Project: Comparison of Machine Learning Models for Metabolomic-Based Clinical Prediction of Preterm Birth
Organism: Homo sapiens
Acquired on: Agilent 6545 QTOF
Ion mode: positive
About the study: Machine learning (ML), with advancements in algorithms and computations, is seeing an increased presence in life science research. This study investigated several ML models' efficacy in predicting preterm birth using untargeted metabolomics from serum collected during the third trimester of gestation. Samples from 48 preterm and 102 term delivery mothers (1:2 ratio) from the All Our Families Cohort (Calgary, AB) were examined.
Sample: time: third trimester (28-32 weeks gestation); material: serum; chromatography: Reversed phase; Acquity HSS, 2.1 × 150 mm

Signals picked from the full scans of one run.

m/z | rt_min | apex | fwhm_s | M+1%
167.106 | 4.69 | 6.0e2 | 7 | -
273.130 | 4.70 | 1.3e3 | 16 | -
719.910 | 4.70 | 8.9e2 | 11 | 39
279.119 | 4.70 | 6.0e2 | 7 | -
229.106 | 4.70 | 2.3e3 | 4 | 15
257.135 | 4.70 | 1.6e3 | 5 | -
350.224 | 4.70 | 1.3e3 | 12 | -
728.413 | 4.70 | 1.2e3 | 12 | 41
699.440 | 4.70 | 1.0e3 | 13 | 49
244.084 | 4.70 | 9.8e2 | 3 | -
261.156 | 4.70 | 8.5e2 | 3 | -
189.050 | 4.70 | 6.6e2 | 4 | -
262.088 | 4.70 | 6.2e2 | 3 | -
471.736 | 4.71 | 3.8e3 | 3 | 50
250.143 | 4.71 | 2.3e3 | 3 | -
143.117 | 4.71 | 1.3e3 | 3 | -
211.058 | 4.71 | 1.1e3 | 4 | -
169.085 | 4.71 | 1.1e3 | 4 | -
673.380 | 4.71 | 9.3e2 | 14 | -
213.073 | 4.71 | 8.4e2 | 4 | -
289.101 | 4.71 | 6.9e2 | 3 | -
112.533 | 4.71 | 6.0e2 | 2 | -
163.550 | 4.71 | 1.2e3 | 3 | -
207.064 | 4.71 | 1.0e3 | 9 | 25
733.423 | 4.71 | 6.2e2 | 26 | -
719.408 | 4.72 | 1.5e3 | 20 | -
211.131 | 4.72 | 1.4e3 | 4 | -
103.054 | 4.72 | 1.1e3 | 2 | -
697.424 | 4.72 | 7.9e2 | 14 | -
223.109 | 4.72 | 6.3e2 | 2 | -
569.313 | 4.73 | 3.8e3 | 3 | 24
335.135 | 4.73 | 1.7e3 | 3 | 21
904.467 | 4.73 | 1.1e3 | 5 | 49
727.410 | 4.73 | 8.1e2 | 11 | 72
314.809 | 4.73 | 7.6e2 | 4 | -
268.151 | 4.73 | 7.2e2 | 4 | -
728.915 | 4.73 | 9.2e2 | 9 | -
716.409 | 4.73 | 6.3e2 | 13 | 58
737.436 | 4.73 | 6.2e2 | 20 | -
301.161 | 4.74 | 8.0e2 | 9 | -
783.946 | 4.74 | 1.3e3 | 11 | 84
734.422 | 4.74 | 5.9e2 | 18 | -
343.135 | 4.75 | 9.4e2 | 3 | -
323.122 | 4.75 | 8.2e2 | 4 | -
840.484 | 4.75 | 6.9e2 | 12 | -
677.398 | 4.75 | 3.2e3 | 9 | 37
383.130 | 4.75 | 2.7e3 | 5 | 19
238.143 | 4.75 | 2.5e3 | 3 | -
608.756 | 4.75 | 2.2e3 | 3 | 62
411.496 | 4.75 | 1.8e3 | 3 | 52
616.739 | 4.75 | 1.0e3 | 3 | -
921.428 | 4.75 | 9.9e2 | 3 | -
461.218 | 4.75 | 8.8e2 | 3 | 41
805.960 | 4.75 | 6.0e2 | 12 | 104
597.766 | 4.76 | 2.6e3 | 3 | 67
592.345 | 4.76 | 1.1e3 | 6 | -
587.336 | 4.76 | 7.4e2 | 12 | -
782.944 | 4.76 | 6.8e2 | 14 | -
253.140 | 4.76 | 2.2e3 | 7 | 14
218.174 | 4.76 | 1.4e3 | 4 | -
405.759 | 4.77 | 1.3e3 | 11 | -
774.942 | 4.77 | 1.1e3 | 10 | 104
363.478 | 4.77 | 7.7e2 | 4 | 60
791.456 | 4.77 | 6.5e2 | 16 | -
525.739 | 4.78 | 1.6e3 | 3 | 52
830.476 | 4.78 | 1.2e3 | 17 | 79
382.485 | 4.78 | 9.7e2 | 3 | 56
783.444 | 4.78 | 7.0e2 | 13 | -
315.144 | 4.78 | 6.9e2 | 5 | -
536.730 | 4.78 | 5.9e2 | 3 | -
239.088 | 4.78 | 3.0e3 | 4 | -
251.174 | 4.78 | 1.8e3 | 3 | -
554.250 | 4.78 | 1.6e3 | 3 | 53
261.067 | 4.78 | 7.1e2 | 3 | -
573.223 | 4.78 | 6.2e2 | 3 | 66
126.091 | 4.79 | 2.8e3 | 3 | -
839.481 | 4.79 | 1.3e3 | 12 | 76
414.235 | 4.79 | 1.1e3 | 19 | -
121.088 | 4.79 | 7.8e2 | 4 | -
201.112 | 4.79 | 7.6e2 | 7 | -
131.001 | 4.79 | 6.0e2 | 4 | -
209.114 | 4.79 | 4.6e3 | 6 | 12
255.119 | 4.79 | 4.0e3 | 5 | -
269.135 | 4.79 | 3.4e3 | 6 | 11
355.135 | 4.79 | 2.2e3 | 5 | 20
698.406 | 4.79 | 7.3e2 | 14 | -
406.260 | 4.79 | 6.6e2 | 11 | -
179.067 | 4.80 | 1.5e3 | 16 | -
273.159 | 4.80 | 1.4e3 | 4 | -
894.013 | 4.80 | 6.7e2 | 15 | 110
838.977 | 4.80 | 6.3e2 | 12 | -
666.270 | 4.80 | 2.6e3 | 4 | 62
655.279 | 4.80 | 2.3e3 | 3 | 69
345.151 | 4.80 | 1.7e3 | 3 | -
127.074 | 4.80 | 1.1e3 | 5 | -
449.838 | 4.80 | 1.1e3 | 3 | 71
674.252 | 4.80 | 8.8e2 | 3 | 74
917.527 | 4.80 | 6.7e2 | 16 | -
416.749 | 4.80 | 6.5e2 | 12 | -
791.798 | 4.80 | 6.1e2 | 6 | -
211.139 | 4.80 | 6.0e2 | 1 | -
161.057 | 4.81 | 3.7e3 | 3 | -
685.354 | 4.81 | 2.0e3 | 4 | -
391.192 | 4.81 | 1.1e3 | 6 | -
831.479 | 4.81 | 8.6e2 | 15 | -
791.997 | 4.81 | 7.7e2 | 4 | -
219.099 | 4.81 | 6.7e2 | 8 | -
753.938 | 4.81 | 6.4e2 | 11 | -
685.102 | 4.81 | 2.8e3 | 3 | -
197.078 | 4.81 | 1.9e3 | 3 | -
122.059 | 4.81 | 1.5e3 | 3 | -
684.853 | 4.81 | 1.4e3 | 4 | 46
306.205 | 4.81 | 1.3e3 | 3 | -
864.407 | 4.81 | 1.2e3 | 3 | 41
565.225 | 4.81 | 9.8e2 | 4 | 70
110.059 | 4.81 | 8.5e2 | 4 | -
576.215 | 4.81 | 8.0e2 | 3 | 66
887.013 | 4.81 | 6.8e2 | 12 | -
913.133 | 4.81 | 6.7e2 | 4 | 91
845.489 | 4.81 | 6.2e2 | 20 | 57
165.088 | 4.82 | 4.0e3 | 4 | 10
676.669 | 4.82 | 2.0e3 | 4 | 111
257.099 | 4.82 | 1.5e3 | 4 | -
580.345 | 4.82 | 1.2e3 | 5 | -
685.604 | 4.82 | 8.8e2 | 4 | -
432.708 | 4.82 | 6.1e2 | 3 | -
215.125 | 4.82 | 1.6e3 | 5 | -
886.010 | 4.82 | 9.0e2 | 12 | 119
249.109 | 4.83 | 3.9e3 | 4 | 13
95.086 | 4.83 | 1.0e3 | 7 | -
941.544 | 4.83 | 9.7e2 | 13 | 83
917.028 | 4.83 | 6.7e2 | 13 | 58
271.114 | 4.84 | 3.3e3 | 6 | 11
788.465 | 4.84 | 1.7e3 | 16 | -
123.080 | 4.84 | 1.7e3 | 5 | -
613.339 | 4.84 | 1.6e3 | 3 | 30
895.015 | 4.84 | 1.1e3 | 11 | 102
197.116 | 4.84 | 1.1e3 | 5 | -
109.101 | 4.84 | 8.0e2 | 10 | -
949.547 | 4.84 | 7.0e2 | 18 | 94
819.165 | 4.84 | 6.8e2 | 7 | -
677.672 | 4.84 | 6.5e2 | 3 | -
957.572 | 4.84 | 2.4e3 | 17 | -
318.164 | 4.84 | 1.3e3 | 3 | -
950.548 | 4.84 | 1.3e3 | 10 | 74
172.133 | 4.84 | 1.2e3 | 6 | -
137.060 | 4.84 | 7.3e2 | 3 | -
754.440 | 4.84 | 7.0e2 | 9 | -
421.239 | 4.85 | 3.5e3 | 5 | -
455.261 | 4.85 | 8.0e2 | 4 | -
233.114 | 4.85 | 7.4e2 | 6 | -
157.085 | 4.85 | 1.3e3 | 5 | -
483.275 | 4.85 | 1.1e3 | 13 | -
655.935 | 4.85 | 6.9e2 | 5 | -
461.292 | 4.86 | 1.3e3 | 13 | -
247.054 | 4.86 | 1.2e3 | 5 | -
323.122 | 4.86 | 8.5e2 | 3 | -
231.122 | 4.86 | 8.2e2 | 6 | -
819.417 | 4.86 | 6.6e2 | 6 | -
837.482 | 4.86 | 6.2e2 | 19 | -
195.149 | 4.86 | 6.1e2 | 3 | -
997.078 | 4.86 | 6.1e2 | 11 | 150
846.506 | 4.86 | 3.3e3 | 18 | -
655.534 | 4.86 | 8.9e2 | 6 | -
594.844 | 4.86 | 8.9e2 | 15 | 54
200.059 | 4.86 | 6.5e2 | 3 | -
865.506 | 4.86 | 6.5e2 | 14 | -
583.350 | 4.86 | 6.0e2 | 16 | 55
207.099 | 4.87 | 4.4e3 | 4 | 11
355.210 | 4.87 | 1.7e3 | 3 | 25
212.126 | 4.87 | 9.1e2 | 7 | -
98.044 | 4.87 | 8.8e2 | 3 | -
958.573 | 4.87 | 1.3e3 | 17 | -
655.734 | 4.87 | 1.2e3 | 8 | -
789.464 | 4.87 | 9.2e2 | 17 | -
472.283 | 4.87 | 8.2e2 | 14 | -
229.104 | 4.88 | 4.0e3 | 6 | 11
271.060 | 4.88 | 8.0e2 | 3 | -
352.164 | 4.89 | 2.0e3 | 3 | 19
847.507 | 4.89 | 1.6e3 | 19 | -
372.225 | 4.89 | 1.4e3 | 3 | -
317.155 | 4.89 | 1.2e3 | 10 | -
226.112 | 4.89 | 6.4e2 | 6 | -
691.412 | 4.89 | 7.4e2 | 21 | 66
461.794 | 4.89 | 6.0e2 | 13 | -
181.084 | 4.90 | 5.0e3 | 7 | 19
594.344 | 4.90 | 1.3e3 | 16 | -
649.877 | 4.90 | 1.3e3 | 15 | 34
525.302 | 4.90 | 9.5e2 | 19 | -
809.472 | 4.90 | 7.6e2 | 16 | 77
244.123 | 4.90 | 6.9e2 | 9 | -
543.313 | 4.90 | 6.6e2 | 21 | -
538.808 | 4.90 | 1.2e3 | 15 | 76
703.412 | 4.90 | 9.9e2 | 13 | 48
309.129 | 4.90 | 9.9e2 | 5 | -
167.106 | 4.91 | 1.2e3 | 4 | -
516.826 | 4.91 | 1.0e3 | 13 | 63
900.531 | 4.91 | 7.6e2 | 18 | -
477.736 | 4.91 | 6.7e2 | 3 | 80
483.288 | 4.92 | 1.3e3 | 3 | 26
265.140 | 4.92 | 8.1e2 | 5 | -
268.151 | 4.92 | 2.1e3 | 4 | -
572.360 | 4.92 | 8.9e2 | 16 | 68
199.094 | 4.93 | 2.8e3 | 3 | -
650.381 | 4.93 | 1.1e3 | 16 | -
899.532 | 4.93 | 1.1e3 | 15 | -
297.094 | 4.93 | 1.0e3 | 3 | -
182.190 | 4.93 | 1.0e3 | 4 | -
920.539 | 4.93 | 6.8e2 | 15 | -
657.369 | 4.94 | 8.3e2 | 3 | -
327.140 | 4.94 | 2.2e3 | 11 | -
387.161 | 4.94 | 1.3e3 | 4 | -
340.177 | 4.94 | 1.1e3 | 3 | 38
591.287 | 4.94 | 6.9e2 | 4 | 107
886.426 | 4.95 | 1.6e3 | 3 | 109
136.075 | 4.95 | 6.7e2 | 4 | -
238.143 | 4.95 | 6.7e2 | 4 | -
345.187 | 4.95 | 6.4e2 | 8 | -
109.064 | 4.96 | 3.5e3 | 4 | 9
169.086 | 4.96 | 2.8e3 | 4 | -
124.534 | 4.96 | 1.2e3 | 4 | -
140.094 | 4.96 | 2.2e3 | 3 | -
183.101 | 4.96 | 1.1e3 | 4 | -
414.201 | 4.96 | 8.5e2 | 3 | -
435.218 | 4.96 | 7.2e2 | 6 | -
279.181 | 4.97 | 2.9e3 | 3 | 17
636.371 | 4.97 | 8.0e2 | 19 | -
976.572 | 4.97 | 6.7e2 | 12 | -
814.481 | 4.97 | 7.5e2 | 15 | -
566.330 | 4.97 | 7.0e2 | 3 | -
465.265 | 4.98 | 2.1e3 | 5 | -
210.110 | 4.98 | 1.2e3 | 4 | -
760.945 | 4.98 | 1.2e3 | 16 | -
627.894 | 4.98 | 7.7e2 | 11 | -
705.413 | 4.99 | 1.5e3 | 16 | 46
213.146 | 4.99 | 1.3e3 | 3 | -
165.089 | 4.99 | 9.4e2 | 7 | -
169.549 | 4.99 | 6.7e2 | 6 | -
179.063 | 5.00 | 2.8e3 | 4 | 13
683.425 | 5.00 | 7.1e2 | 15 | 61
281.098 | 5.00 | 2.6e3 | 7 | 15
196.094 | 5.00 | 1.2e3 | 6 | -
712.419 | 5.00 | 6.3e2 | 15 | 61
207.099 | 5.01 | 3.4e3 | 5 | -
231.122 | 5.01 | 2.4e3 | 3 | -
164.557 | 5.01 | 1.0e3 | 3 | -
175.073 | 5.01 | 8.2e2 | 3 | -
873.015 | 5.01 | 7.1e2 | 13 | -
761.448 | 5.02 | 1.3e3 | 15 | 52
705.912 | 5.02 | 1.1e3 | 14 | -
213.110 | 5.02 | 1.0e3 | 4 | -
372.224 | 5.02 | 9.3e2 | 3 | -
528.278 | 5.02 | 6.2e2 | 3 | 62
816.480 | 5.03 | 1.4e3 | 14 | 59
823.485 | 5.03 | 6.5e2 | 17 | -
362.189 | 5.03 | 1.1e3 | 4 | -
221.078 | 5.03 | 6.8e2 | 4 | -
111.080 | 5.04 | 4.5e3 | 4 | -
153.091 | 5.04 | 2.2e3 | 4 | -
125.541 | 5.04 | 9.8e2 | 4 | -
211.131 | 5.04 | 6.0e2 | 10 | -
872.515 | 5.05 | 1.5e3 | 14 | 36
114.091 | 5.05 | 1.3e3 | 4 | -
361.182 | 5.05 | 1.1e3 | 8 | -
171.101 | 5.05 | 8.2e2 | 9 | -
181.084 | 5.05 | 1.7e3 | 4 | -
257.098 | 5.05 | 8.3e2 | 3 | -
984.083 | 5.05 | 7.3e2 | 14 | -
935.549 | 5.05 | 6.0e2 | 23 | -
925.547 | 5.05 | 5.9e2 | 19 | -
172.076 | 5.06 | 6.5e2 | 4 | -
219.099 | 5.07 | 3.1e3 | 3 | 12
816.980 | 5.07 | 1.2e3 | 15 | 39
872.013 | 5.07 | 1.2e3 | 13 | -
199.094 | 5.07 | 5.0e3 | 3 | 9
927.548 | 5.07 | 1.3e3 | 15 | 102
401.176 | 5.08 | 2.9e3 | 3 | 20
158.063 | 5.08 | 7.6e2 | 4 | -
747.439 | 5.08 | 5.9e2 | 19 | -
241.104 | 5.08 | 2.8e3 | 3 | -
983.582 | 5.08 | 1.3e3 | 13 | -
554.259 | 5.08 | 9.4e2 | 3 | 34
167.594 | 5.08 | 6.4e2 | 5 | -
392.232 | 5.09 | 1.4e3 | 7 | -
139.023 | 5.09 | 1.1e3 | 3 | -
124.557 | 5.10 | 2.9e3 | 6 | -
177.089 | 5.10 | 1.9e3 | 4 | -
317.156 | 5.10 | 7.1e2 | 4 | -
281.174 | 5.10 | 2.6e3 | 3 | 15
212.059 | 5.10 | 1.7e3 | 7 | -
145.070 | 5.10 | 1.7e3 | 8 | -
159.536 | 5.10 | 1.4e3 | 4 | -
509.291 | 5.10 | 1.1e3 | 5 | 23
232.985 | 5.11 | 1.8e3 | 8 | -
983.080 | 5.11 | 1.0e3 | 13 | -
251.185 | 5.11 | 3.9e3 | 6 | 12
104.044 | 5.11 | 1.5e3 | 6 | -
125.096 | 5.11 | 6.9e2 | 10 | -
189.089 | 5.12 | 4.6e3 | 3 | 10
213.146 | 5.12 | 1.4e3 | 4 | -
167.106 | 5.12 | 8.3e2 | 5 | -
267.994 | 5.12 | 7.9e2 | 8 | -
879.521 | 5.12 | 7.3e2 | 13 | -
335.136 | 5.12 | 2.3e3 | 6 | 16
384.203 | 5.12 | 7.3e2 | 3 | 44
287.146 | 5.13 | 1.8e3 | 18 | -
253.140 | 5.13 | 1.1e3 | 18 | -
228.120 | 5.15 | 1.2e3 | 3 | -
483.292 | 5.15 | 9.1e2 | 3 | -
594.360 | 5.15 | 7.3e2 | 4 | -
167.071 | 5.16 | 8.2e2 | 3 | -
157.133 | 5.17 | 2.5e3 | 3 | -
247.093 | 5.17 | 1.5e3 | 4 | -
269.099 | 5.17 | 2.7e3 | 3 | 13
867.090 | 5.17 | 7.2e2 | 4 | 144
109.101 | 5.17 | 6.7e2 | 5 | -
405.208 | 5.19 | 1.1e3 | 8 | -
131.085 | 5.19 | 8.9e2 | 4 | -
291.111 | 5.20 | 3.0e3 | 11 | 15
164.104 | 5.20 | 2.7e3 | 3 | 12
240.120 | 5.20 | 2.7e3 | 3 | -
249.109 | 5.20 | 1.7e3 | 6 | -
267.156 | 5.21 | 2.3e3 | 3 | -
224.126 | 5.21 | 1.0e3 | 4 | -
406.215 | 5.21 | 7.6e2 | 4 | -
553.317 | 5.21 | 7.2e2 | 5 | -
232.190 | 5.21 | 1.1e3 | 3 | -
107.513 | 5.21 | 8.0e2 | 3 | -
135.044 | 5.22 | 1.5e3 | 3 | -
167.107 | 5.22 | 8.3e2 | 4 | -
150.091 | 5.22 | 1.7e3 | 6 | -
210.111 | 5.22 | 6.1e2 | 5 | -
263.125 | 5.23 | 1.4e3 | 4 | -
208.130 | 5.24 | 1.1e3 | 4 | -
312.142 | 5.24 | 9.8e2 | 4 | -
272.200 | 5.24 | 1.1e3 | 3 | -
207.158 | 5.25 | 2.4e3 | 11 | -
217.107 | 5.25 | 2.2e3 | 4 | -
123.057 | 5.25 | 2.0e3 | 11 | -
318.196 | 5.25 | 7.9e2 | 9 | -
243.119 | 5.26 | 2.1e3 | 5 | -
728.749 | 5.26 | 9.8e2 | 4 | 67
731.757 | 5.26 | 9.5e2 | 4 | 72
283.114 | 5.26 | 3.0e3 | 4 | 12
329.119 | 5.26 | 1.1e3 | 3 | -
491.489 | 5.26 | 6.8e2 | 3 | -
725.742 | 5.26 | 6.7e2 | 4 | 66
428.229 | 5.27 | 5.9e2 | 2 | -
736.733 | 5.27 | 6.0e2 | 4 | 69
497.308 | 5.29 | 6.4e2 | 7 | -
321.130 | 5.29 | 2.0e3 | 8 | 20
251.088 | 5.29 | 9.0e2 | 6 | -
271.151 | 5.30 | 3.0e3 | 5 | 10
389.179 | 5.30 | 2.0e3 | 6 | 17
353.119 | 5.30 | 1.9e3 | 3 | -
227.088 | 5.30 | 1.4e3 | 4 | -
223.072 | 5.31 | 1.8e3 | 7 | 20
383.203 | 5.31 | 1.8e3 | 4 | 17
386.240 | 5.31 | 7.8e2 | 4 | -
295.151 | 5.32 | 1.8e3 | 13 | -
225.146 | 5.32 | 6.4e2 | 8 | -
479.281 | 5.33 | 3.9e3 | 6 | -
327.140 | 5.33 | 2.9e3 | 4 | 13
288.126 | 5.33 | 7.2e2 | 3 | -
223.093 | 5.34 | 2.9e3 | 8 | -
186.149 | 5.34 | 1.2e3 | 3 | -
302.211 | 5.34 | 6.2e2 | 4 | -
245.114 | 5.34 | 1.5e3 | 5 | -
231.022 | 5.34 | 1.0e3 | 4 | -
265.104 | 5.35 | 1.4e3 | 6 | -
197.078 | 5.35 | 8.8e2 | 3 | -
480.284 | 5.35 | 8.1e2 | 7 | -
221.114 | 5.36 | 4.9e3 | 5 | 13
449.234 | 5.37 | 8.0e2 | 8 | -
171.049 | 5.37 | 7.4e2 | 3 | -
163.073 | 5.38 | 7.9e2 | 3 | -
215.065 | 5.39 | 2.2e3 | 10 | -
153.091 | 5.39 | 1.3e3 | 12 | -
218.211 | 5.40 | 4.7e3 | 3 | 13
197.117 | 5.41 | 1.4e3 | 3 | -
125.541 | 5.41 | 1.4e3 | 11 | -
209.048 | 5.41 | 1.2e3 | 9 | -
219.099 | 5.42 | 4.0e3 | 3 | 12
167.038 | 5.42 | 6.3e2 | 8 | -
241.140 | 5.42 | 6.0e2 | 4 | -
630.740 | 5.42 | 9.2e2 | 3 | -
213.120 | 5.42 | 7.7e2 | 3 | -
619.750 | 5.43 | 1.8e3 | 4 | 63
638.723 | 5.43 | 1.6e3 | 4 | 69
331.171 | 5.43 | 6.7e2 | 13 | -
183.101 | 5.43 | 6.0e2 | 5 | -
523.307 | 5.44 | 2.4e3 | 6 | 20
209.114 | 5.45 | 3.7e3 | 4 | 12
163.132 | 5.45 | 3.4e3 | 4 | 10
247.087 | 5.45 | 1.2e3 | 3 | -
101.043 | 5.45 | 8.5e2 | 4 | -
107.070 | 5.45 | 8.0e2 | 3 | -
221.078 | 5.46 | 1.4e3 | 4 | -
232.190 | 5.47 | 1.3e3 | 3 | -
359.007 | 5.47 | 9.4e2 | 4 | -
